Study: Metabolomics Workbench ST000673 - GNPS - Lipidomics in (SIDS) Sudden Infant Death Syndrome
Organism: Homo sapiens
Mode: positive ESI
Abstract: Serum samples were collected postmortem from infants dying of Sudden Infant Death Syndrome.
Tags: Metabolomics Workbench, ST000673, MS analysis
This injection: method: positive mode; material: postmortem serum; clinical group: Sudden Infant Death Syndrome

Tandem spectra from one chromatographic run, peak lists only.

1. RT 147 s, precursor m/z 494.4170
m/z 104.107 (7) 184.069 (13) 217.192 (9) 329.243 (6) 413.380 (9) 417.372 (8) 423.360 (12) 431.387 (7) 435.308 (26) 441.371 (53) 459.379 (31) 477.303 (10) 477.395 (100) 494.419 (83).

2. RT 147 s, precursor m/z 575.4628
m/z 305.248 (5) 389.346 (5) 425.331 (5) 443.250 (4) 461.359 (9) 471.377 (4) 487.276 (16) 487.293 (6) 515.296 (4) 515.325 (7) 546.359 (25) 557.454 (36) 558.290 (3) 575.463 (100).

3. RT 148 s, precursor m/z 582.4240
m/z 104.108 (2) 184.073 (12) 506.359 (7) 524.371 (100) 582.423 (15).

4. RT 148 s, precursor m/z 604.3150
m/z 104.108 (4) 315.223 (2) 321.212 (8) 322.216 (9) 341.300 (1) 468.212 (3) 487.283 (31) 524.366 (2) 531.277 (2) 542.242 (3) 546.350 (58) 604.316 (100).

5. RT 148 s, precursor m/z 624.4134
m/z 59.064 (23) 184.073 (14) 429.378 (8) 447.225 (6) 506.288 (20) 520.284 (9) 524.372 (59) 525.374 (68) 562.317 (75) 564.324 (18) 589.500 (9) 606.388 (7) 607.467 (8) 624.415 (100).

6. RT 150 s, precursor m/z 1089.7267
m/z 239.146 (2) 435.375 (3) 436.352 (2) 452.400 (20) 453.257 (2) 453.396 (8) 453.418 (2) 506.366 (3) 524.373 (100) 542.361 (4) 546.352 (7) 547.370 (2) 675.273 (2) 1089.725 (3).

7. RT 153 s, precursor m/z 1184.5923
m/z 119.086 (3) 397.201 (5) 411.181 (3) 531.274 (100) 546.353 (2) 547.355 (3) 548.302 (14) 637.307 (4) 1184.600 (45).

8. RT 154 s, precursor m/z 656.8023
m/z 525.183 (5) 526.184 (4) 527.185 (9) 581.242 (23) 582.246 (9) 583.249 (37) 584.253 (10) 616.175 (5) 637.305 (67) 638.308 (6) 639.312 (100) 640.312 (36) 654.334 (9) 656.810 (19).

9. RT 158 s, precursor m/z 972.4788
m/z 525.177 (2) 581.242 (14) 637.305 (100) 638.310 (11) 654.331 (30) 655.335 (3) 972.481 (21).

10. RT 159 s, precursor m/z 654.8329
m/z 337.022 (3) 393.086 (3) 525.180 (9) 526.183 (7) 581.241 (26) 582.246 (35) 637.305 (62) 638.309 (100).

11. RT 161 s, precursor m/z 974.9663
m/z 581.251 (4) 581.263 (2) 637.303 (100) 638.313 (21) 654.303 (2) 654.335 (23) 655.342 (10) 659.291 (65) 660.301 (10) 704.473 (4) 851.021 (3) 925.881 (6) 966.439 (4).

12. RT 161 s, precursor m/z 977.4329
m/z 89.061 (3) 173.154 (2) 341.266 (3) 369.275 (3) 369.311 (3) 553.261 (10) 659.280 (26) 917.292 (4) 917.392 (5) 937.366 (5) 941.265 (4) 946.267 (5) 974.553 (9) 977.430 (100).

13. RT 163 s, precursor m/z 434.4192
m/z 88.077 (4) 88.113 (100) 119.090 (5) 229.142 (7) 249.181 (6) 390.266 (3) 399.227 (5) 399.310 (5) 416.351 (8) 416.365 (5) 417.223 (15) 417.257 (6) 417.323 (3) 434.423 (89).

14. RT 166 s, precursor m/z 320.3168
m/z 57.072 (5) 59.053 (2) 71.089 (4) 85.103 (3) 89.061 (32) 107.072 (84) 113.140 (3) 169.193 (4) 200.052 (5) 227.231 (4) 237.162 (3) 303.196 (9) 303.292 (100) 320.316 (32).

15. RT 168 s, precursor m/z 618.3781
m/z 88.076 (2) 88.113 (27) 119.085 (2) 263.127 (1) 339.248 (1) 397.206 (2) 411.186 (1) 531.276 (10) 559.169 (2) 600.450 (1) 618.375 (100).

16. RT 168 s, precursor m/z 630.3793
m/z 100.113 (13) 119.086 (8) 133.066 (3) 235.147 (1) 263.127 (3) 307.119 (2) 397.202 (6) 411.182 (2) 531.273 (49) 595.428 (1) 630.379 (100).

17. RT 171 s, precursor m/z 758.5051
m/z 184.074 (18) 205.142 (2) 616.188 (5) 637.391 (2) 638.151 (2) 655.393 (3) 657.450 (2) 741.472 (79) 758.507 (100).

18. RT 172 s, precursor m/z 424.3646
m/z 85.035 (5) 89.058 (6) 133.085 (25) 149.023 (5) 149.133 (3) 151.093 (3) 177.113 (10) 208.172 (4) 239.149 (100) 308.316 (3) 323.224 (9) 325.277 (3) 325.299 (5) 407.340 (57).

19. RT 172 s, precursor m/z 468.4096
m/z 85.031 (10) 89.061 (14) 133.086 (22) 177.109 (13) 283.177 (100) 296.325 (19) 394.305 (9) 405.376 (23) 409.326 (11) 415.359 (40) 425.304 (12) 433.368 (49) 450.323 (11) 451.366 (43).

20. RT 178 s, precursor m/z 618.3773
m/z 74.097 (1) 88.078 (3) 88.113 (34) 119.085 (2) 263.124 (1) 397.204 (2) 411.179 (1) 435.166 (4) 531.270 (12) 545.266 (1) 559.169 (3) 618.374 (100).

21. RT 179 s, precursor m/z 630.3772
m/z 100.114 (15) 119.086 (10) 133.064 (2) 263.126 (4) 307.121 (2) 397.202 (6) 411.181 (3) 531.274 (58) 630.379 (100).

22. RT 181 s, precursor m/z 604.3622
m/z 74.099 (13) 88.112 (3) 119.083 (2) 228.999 (2) 435.179 (2) 436.183 (2) 531.273 (16) 544.379 (8) 545.268 (3) 546.324 (2) 569.447 (2) 587.265 (2) 587.331 (43) 604.359 (100).

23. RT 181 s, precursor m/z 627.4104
m/z 203.144 (3) 219.174 (100) 434.375 (9) 591.400 (3) 610.402 (19) 627.414 (91).

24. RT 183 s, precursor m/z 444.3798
m/z 59.063 (43) 100.111 (4) 177.164 (5) 310.212 (5) 315.188 (4) 323.227 (13) 324.231 (63) 381.380 (11) 384.201 (7) 384.259 (26) 409.370 (22) 427.310 (9) 427.389 (4) 444.383 (100).

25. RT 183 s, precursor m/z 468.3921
m/z 89.059 (6) 133.088 (5) 177.111 (6) 283.175 (30) 307.249 (11) 364.218 (2) 367.280 (5) 405.372 (2) 415.356 (6) 427.322 (5) 433.369 (9) 451.332 (3) 451.369 (11) 468.397 (100).

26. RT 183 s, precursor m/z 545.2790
m/z 119.085 (6) 165.028 (5) 183.043 (15) 229.003 (29) 247.165 (7) 295.222 (14) 321.226 (5) 321.243 (15) 379.103 (14) 425.233 (7) 435.168 (100) 487.237 (5) 527.413 (8) 545.275 (43).

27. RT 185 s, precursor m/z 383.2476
m/z 323.225 (100) 383.250 (18).

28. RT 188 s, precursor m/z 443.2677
m/z 309.210 (29) 323.226 (100) 324.225 (2) 383.249 (22) 443.265 (30).

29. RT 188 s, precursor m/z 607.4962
m/z 165.093 (3) 322.198 (2) 323.225 (100) 341.247 (2) 431.389 (5) 607.496 (88).

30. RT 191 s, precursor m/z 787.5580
m/z 309.210 (20) 383.248 (8) 401.255 (8) 443.265 (100) 443.309 (5) 443.346 (4) 607.491 (2) 635.498 (4) 653.505 (7) 667.526 (11) 727.539 (31) 787.563 (82).

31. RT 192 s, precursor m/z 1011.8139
m/z 309.211 (4) 635.485 (3) 653.500 (3) 667.516 (91) 727.536 (11) 951.792 (2) 1011.809 (100).

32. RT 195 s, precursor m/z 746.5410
m/z 95.086 (1) 113.097 (21) 184.073 (2) 391.285 (1) 413.274 (1) 513.349 (2) 561.311 (2) 599.412 (13) 617.425 (31) 686.355 (2) 711.530 (2) 729.502 (6) 729.526 (2) 746.540 (100).

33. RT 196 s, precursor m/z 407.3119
m/z 59.062 (2) 84.088 (2) 85.039 (1) 282.063 (1) 306.150 (5) 365.190 (1) 365.218 (3) 389.349 (9) 407.312 (100).

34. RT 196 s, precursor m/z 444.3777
m/z 59.063 (35) 185.119 (3) 310.218 (5) 324.232 (11) 363.361 (4) 381.387 (3) 384.246 (5) 395.367 (5) 409.228 (4) 409.365 (10) 409.387 (8) 427.288 (10) 427.310 (13) 444.379 (100).

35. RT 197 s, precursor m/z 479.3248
m/z 59.062 (16) 88.075 (3) 88.084 (1) 88.113 (59) 89.077 (2) 89.118 (12) 177.126 (2) 309.230 (2) 349.253 (2) 419.275 (8) 479.328 (100).

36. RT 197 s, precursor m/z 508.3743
m/z 88.077 (7) 88.113 (67) 102.126 (1) 118.126 (1) 491.386 (2) 508.377 (100).

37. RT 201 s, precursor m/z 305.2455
m/z 81.070 (2) 113.058 (6) 184.978 (8) 221.108 (7) 305.243 (100).

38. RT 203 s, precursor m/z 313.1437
m/z 65.039 (4) 91.054 (86) 121.032 (3) 149.022 (100) 205.086 (28) 210.896 (3) 239.065 (6) 271.935 (9) 296.183 (8) 313.148 (75).

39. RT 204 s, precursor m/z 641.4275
m/z 219.174 (100) 250.173 (8) 250.185 (3) 361.233 (5) 413.276 (5) 503.353 (5) 579.205 (8) 581.249 (3) 641.425 (83).

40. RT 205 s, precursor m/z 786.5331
m/z 184.070 (12) 207.999 (2) 257.185 (2) 311.288 (5) 427.256 (2) 513.350 (3) 726.584 (2) 769.509 (74) 786.538 (100).

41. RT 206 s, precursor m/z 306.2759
m/z 113.060 (7) 151.083 (4) 171.100 (7) 171.141 (5) 180.050 (4) 203.133 (4) 219.176 (16) 223.187 (5) 247.110 (4) 265.030 (7) 271.116 (12) 271.164 (4) 289.144 (6) 306.278 (100).

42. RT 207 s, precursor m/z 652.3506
m/z 88.078 (2) 88.112 (19) 166.096 (1) 616.172 (1) 616.421 (4) 635.377 (12) 652.349 (100).

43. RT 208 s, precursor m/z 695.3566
m/z 59.064 (6) 413.264 (5) 579.525 (11) 580.538 (100) 633.129 (9) 633.802 (6) 635.160 (15) 635.189 (3) 635.249 (15) 635.448 (15) 677.428 (20) 677.456 (18).

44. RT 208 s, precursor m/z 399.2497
m/z 129.074 (2) 143.011 (4) 199.074 (10) 225.082 (2) 239.177 (2) 256.964 (7) 294.915 (6) 299.162 (31) 338.966 (7) 338.975 (4) 363.301 (4) 381.311 (12) 382.376 (9) 399.248 (100).

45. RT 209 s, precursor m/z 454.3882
m/z 233.227 (2) 279.229 (4) 301.146 (3) 383.329 (2) 401.338 (9) 413.267 (100) 419.349 (10) 437.341 (3) 437.363 (8) 454.386 (22).

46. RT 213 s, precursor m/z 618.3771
m/z 88.113 (23) 119.085 (3) 441.312 (4) 499.148 (2) 531.274 (9) 557.171 (2) 558.159 (5) 559.167 (21) 582.340 (2) 583.513 (2) 601.303 (5) 616.245 (2) 616.285 (2) 618.375 (100).

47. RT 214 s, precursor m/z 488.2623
m/z 88.112 (21) 161.094 (38) 175.112 (6) 225.133 (10) 231.173 (55) 270.061 (4) 337.250 (100) 376.131 (16) 382.180 (75) 382.206 (6) 453.360 (21) 471.306 (14) 471.337 (16) 488.257 (56).

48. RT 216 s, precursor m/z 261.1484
m/z 98.977 (100) 99.981 (44) 140.000 (14) 158.997 (53) 159.032 (55) 160.003 (22) 160.033 (10) 178.043 (10) 183.062 (15) 201.024 (32) 201.071 (11) 219.119 (11) 220.058 (11) 226.149 (11).

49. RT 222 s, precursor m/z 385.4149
m/z 59.063 (8) 88.080 (7) 88.114 (100) 173.081 (8) 266.197 (9) 298.189 (5) 325.194 (5) 367.298 (7) 367.334 (17) 368.227 (16) 368.274 (7) 368.327 (5) 368.376 (20) 385.413 (29).

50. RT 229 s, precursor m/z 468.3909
m/z 88.115 (2) 89.059 (5) 133.085 (10) 177.110 (10) 191.184 (1) 221.138 (2) 279.220 (2) 283.175 (61) 427.284 (2) 451.307 (2) 451.367 (19) 451.459 (1) 468.390 (100).

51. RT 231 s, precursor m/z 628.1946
m/z 207.032 (6) 223.062 (23) 266.998 (19) 281.050 (19) 297.081 (10) 341.018 (15) 355.067 (96) 371.099 (100) 389.116 (3) 429.088 (16) 445.119 (31) 593.154 (8) 611.174 (3) 628.194 (75).

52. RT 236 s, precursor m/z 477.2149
m/z 83.048 (5) 117.010 (5) 147.021 (6) 165.029 (16) 183.041 (26) 229.003 (67) 250.179 (12) 361.099 (3) 379.100 (9) 417.159 (28) 435.169 (100) 445.374 (13) 460.290 (6) 477.221 (73).

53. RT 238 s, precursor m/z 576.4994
m/z 173.132 (2) 279.231 (29) 447.346 (3) 475.382 (2) 523.450 (8) 541.459 (15) 559.471 (100) 576.494 (81).

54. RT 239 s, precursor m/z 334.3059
m/z 115.081 (8) 168.110 (19) 207.131 (42) 221.114 (32) 222.151 (43) 232.917 (22) 233.138 (100) 299.185 (38) 299.226 (63) 299.240 (13).

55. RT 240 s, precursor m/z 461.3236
m/z 192.940 (1) 250.164 (1) 312.290 (1) 373.313 (1) 401.238 (2) 417.172 (1) 417.333 (22) 419.259 (1) 426.359 (1) 443.387 (2) 461.328 (100).

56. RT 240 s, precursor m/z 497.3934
m/z 59.064 (29) 88.114 (7) 178.081 (5) 184.073 (12) 392.332 (6) 414.270 (4) 415.264 (10) 415.283 (14) 420.358 (7) 441.266 (5) 453.262 (4) 462.363 (6) 480.415 (6) 497.397 (100).

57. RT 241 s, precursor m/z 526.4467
m/z 88.113 (48) 133.084 (4) 177.111 (4) 327.200 (2) 341.177 (16) 413.257 (3) 473.435 (7) 473.476 (2) 491.441 (2) 491.450 (2) 509.398 (3) 509.423 (3) 509.471 (6) 526.441 (100).

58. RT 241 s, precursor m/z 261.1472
m/z 98.976 (100) 99.980 (38) 140.001 (65) 141.005 (41) 158.995 (28) 159.032 (28) 160.001 (44) 160.041 (13) 200.024 (19) 201.025 (25) 202.105 (25) 220.032 (16) 220.099 (25) 226.145 (21).

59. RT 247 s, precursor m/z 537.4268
m/z 59.063 (14) 281.050 (1) 337.192 (1) 367.201 (1) 400.030 (1) 417.281 (1) 433.304 (3) 463.271 (1) 477.332 (9) 479.369 (1) 535.712 (3) 537.427 (100).

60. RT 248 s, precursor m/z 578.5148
m/z 100.113 (2) 307.264 (3) 335.262 (2) 419.352 (5) 449.366 (3) 460.305 (3) 461.361 (4) 479.376 (20) 525.465 (6) 543.479 (27) 560.480 (6) 561.488 (100) 578.507 (85).

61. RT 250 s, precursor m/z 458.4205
m/z 88.079 (3) 88.114 (100) 286.174 (4) 357.270 (5) 381.330 (2) 398.300 (6) 417.274 (3) 423.332 (5) 423.379 (2) 458.417 (66).

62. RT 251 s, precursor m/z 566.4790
m/z 88.114 (10) 147.120 (3) 161.126 (2) 243.212 (3) 369.352 (100) 415.288 (3) 548.381 (4) 548.396 (3) 549.389 (4) 549.465 (2) 549.576 (2).

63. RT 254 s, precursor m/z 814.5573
m/z 184.073 (12) 629.556 (1) 634.409 (1) 660.414 (1) 674.435 (1) 699.319 (1) 755.374 (1) 778.543 (1) 796.547 (10) 814.555 (100).

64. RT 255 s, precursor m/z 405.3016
m/z 71.090 (19) 85.103 (9) 100.112 (5) 113.134 (11) 127.152 (7) 149.022 (61) 261.149 (24) 275.163 (19) 279.150 (16) 293.171 (27) 322.193 (7) 322.206 (7) 387.320 (5) 405.300 (100).

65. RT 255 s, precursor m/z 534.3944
m/z 121.069 (3) 133.066 (3) 177.127 (78) 239.100 (6) 241.123 (22) 297.185 (100) 353.244 (20) 397.043 (14) 405.238 (7) 439.113 (4) 452.380 (3) 461.310 (8) 532.747 (3) 534.390 (81).

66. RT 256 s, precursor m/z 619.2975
m/z 117.006 (3) 305.100 (1) 321.237 (1) 321.251 (2) 361.152 (2) 382.175 (1) 417.217 (2) 507.153 (2) 560.172 (1) 563.224 (3) 563.253 (1) 578.267 (1) 589.283 (14) 619.296 (100).

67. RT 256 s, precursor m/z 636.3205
m/z 563.234 (2) 589.286 (10) 619.291 (100) 636.318 (13).

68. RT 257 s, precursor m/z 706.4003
m/z 88.112 (16) 100.113 (1) 184.069 (3) 414.303 (5) 415.300 (12) 415.323 (3) 433.312 (6) 621.414 (3) 644.745 (2) 644.831 (4) 646.122 (6) 646.162 (2) 671.545 (3) 706.404 (100).

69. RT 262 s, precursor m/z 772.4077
m/z 184.074 (15) 283.171 (5) 479.136 (5) 493.162 (3) 535.209 (5) 579.273 (11) 587.186 (5) 699.319 (100) 712.384 (8) 754.524 (9) 755.357 (5) 755.386 (38) 755.466 (4) 772.408 (44).

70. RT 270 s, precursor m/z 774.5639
m/z 184.073 (22) 756.552 (83) 774.560 (100).

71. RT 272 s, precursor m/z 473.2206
m/z 117.010 (2) 147.021 (15) 147.117 (4) 159.020 (2) 165.031 (7) 210.992 (5) 229.002 (6) 305.034 (8) 361.097 (17) 417.159 (100) 473.222 (43).

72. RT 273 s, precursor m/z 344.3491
m/z 98.985 (9) 100.113 (2) 133.089 (3) 152.061 (4) 174.991 (4) 215.024 (8) 233.034 (2) 250.997 (7) 251.044 (5) 327.007 (20) 327.077 (100) 327.204 (9) 327.241 (2) 344.350 (75).

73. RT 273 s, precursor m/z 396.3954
m/z 59.063 (100) 266.186 (3) 295.146 (2) 361.282 (4) 379.234 (5) 379.306 (5) 396.395 (60).

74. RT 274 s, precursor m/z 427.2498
m/z 59.064 (1) 88.113 (4) 88.124 (1) 89.111 (4) 164.985 (15) 165.090 (1) 178.999 (22) 180.183 (3) 194.998 (2) 247.064 (14) 261.077 (5) 410.404 (7) 427.251 (100).

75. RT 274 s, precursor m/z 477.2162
m/z 159.081 (3) 193.041 (3) 205.042 (2) 213.164 (5) 215.143 (12) 223.052 (17) 243.176 (5) 271.205 (22) 279.115 (31) 305.034 (17) 335.178 (59) 361.097 (44) 417.160 (100) 477.217 (6).

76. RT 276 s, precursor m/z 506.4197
m/z 88.080 (4) 88.114 (48) 171.139 (3) 321.028 (5) 377.091 (25) 433.142 (8) 433.161 (12) 447.330 (2) 489.200 (3) 489.216 (12) 506.422 (100).

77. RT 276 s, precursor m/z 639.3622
m/z 223.052 (4) 272.210 (3) 279.115 (4) 280.119 (3) 335.177 (3) 336.181 (5) 453.123 (4) 454.127 (7) 509.186 (11) 510.189 (26) 565.249 (5) 566.251 (27) 621.312 (3) 622.312 (100).

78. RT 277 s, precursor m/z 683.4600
m/z 223.054 (3) 455.139 (3) 509.187 (3) 510.188 (13) 511.191 (15) 566.245 (10) 567.255 (18) 621.300 (4) 622.315 (19) 623.315 (100) 624.335 (3) 643.292 (11) 663.271 (6) 683.462 (32).

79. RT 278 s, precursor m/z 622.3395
m/z 223.052 (18) 224.055 (9) 271.206 (9) 272.210 (12) 279.115 (15) 280.118 (12) 335.177 (12) 336.181 (16) 453.124 (15) 454.127 (27) 509.186 (36) 510.189 (100) 565.248 (12) 566.252 (77).

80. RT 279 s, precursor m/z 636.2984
m/z 184.075 (7) 219.169 (6) 271.208 (14) 335.193 (18) 509.174 (26) 509.194 (4) 565.235 (16) 565.256 (10) 619.176 (14) 619.284 (14) 619.313 (13) 619.388 (31) 621.312 (100) 622.310 (13).

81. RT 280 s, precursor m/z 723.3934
m/z 102.129 (24) 103.132 (4) 509.186 (4) 510.189 (6) 566.252 (5) 621.310 (18) 622.314 (100).

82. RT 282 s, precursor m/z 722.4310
m/z 101.108 (3) 102.129 (24) 433.157 (2) 509.186 (8) 565.248 (6) 621.311 (96) 722.424 (100).

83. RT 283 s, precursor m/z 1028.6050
m/z 509.184 (5) 565.248 (7) 621.310 (100) 638.337 (37) 1028.613 (14).

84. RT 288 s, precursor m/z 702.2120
m/z 223.063 (9) 267.000 (7) 281.052 (15) 297.082 (7) 341.017 (22) 355.071 (46) 371.101 (44) 429.089 (33) 445.121 (32) 519.143 (4) 643.290 (9) 644.297 (9) 667.179 (12) 702.214 (100).

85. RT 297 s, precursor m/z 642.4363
m/z 105.070 (11) 385.293 (5) 505.354 (7) 519.331 (2) 625.407 (100) 642.435 (48).

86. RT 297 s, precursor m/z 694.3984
m/z 74.099 (9) 184.073 (1) 253.253 (1) 407.253 (3) 579.534 (50) 621.327 (2) 677.432 (2) 694.398 (100).

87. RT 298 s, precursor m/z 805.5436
m/z 184.074 (17) 184.184 (5) 219.172 (17) 413.271 (28) 414.271 (18) 415.278 (14) 570.329 (5) 620.531 (7) 676.376 (5) 770.512 (14) 787.520 (8) 788.505 (35) 788.527 (26) 805.543 (100).

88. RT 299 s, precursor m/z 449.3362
m/z 59.063 (76) 164.104 (3) 408.369 (3) 417.382 (3) 429.385 (4) 431.399 (21) 449.337 (100).

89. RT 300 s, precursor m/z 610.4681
m/z 139.150 (4) 165.091 (30) 320.969 (5) 431.383 (100) 495.420 (2) 550.310 (14) 550.352 (7) 575.499 (7) 593.445 (19) 610.468 (76).

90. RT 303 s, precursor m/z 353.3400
m/z 69.072 (20) 69.076 (9) 72.087 (5) 143.116 (26) 236.202 (100) 252.168 (34) 270.147 (27) 293.165 (46) 311.177 (29) 336.200 (30).

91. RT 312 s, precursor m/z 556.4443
m/z 89.061 (4) 131.073 (1) 133.086 (8) 177.110 (3) 195.123 (1) 221.140 (2) 239.159 (1) 283.179 (3) 283.260 (3) 327.200 (2) 371.227 (32) 539.408 (3) 539.433 (2) 556.445 (100).
